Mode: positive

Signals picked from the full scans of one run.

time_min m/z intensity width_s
6.98 312.362 4.6e3 4
6.98 341.266 2.0e3 4
6.98 688.520 3.2e3 2
6.98 384.283 1.6e3 3
6.99 272.933 4.1e3 2
6.99 117.958 2.3e3 100
6.99 174.956 2.0e3 83
6.99 516.388 1.9e3 6
6.99 400.378 7.9e3 3
6.99 389.229 2.4e3 3
6.99 238.943 2.1e3 59
6.99 385.284 1.5e3 1
7.00 644.493 4.5e3 3
7.00 413.270 4.4e3 24
7.00 504.344 2.7e3 6
7.00 844.534 2.4e3 20
7.00 275.909 1.8e3 4
7.00 156.988 1.6e3 49
7.01 280.100 7.8e3 3
7.01 151.035 4.9e3 33
7.01 316.934 4.2e3 2
7.02 441.186 7.8e3 3
7.02 403.232 1.9e3 2
7.02 111.018 1.9e3 27
7.02 600.466 6.2e3 3
7.02 549.251 1.6e3 5
7.02 442.197 1.5e3 5
7.03 475.280 3.3e3 5
7.03 448.288 2.6e3 3
7.03 605.429 2.0e3 3
7.03 329.158 1.5e3 4
7.03 504.306 6.5e3 3
7.03 464.314 4.1e3 4
7.03 260.638 3.7e3 3
7.03 480.404 2.4e3 3
7.04 341.304 4.0e3 3
7.04 282.907 3.1e3 3
7.04 520.267 2.4e3 3
7.04 258.133 1.8e3 5
7.05 561.399 2.0e3 4
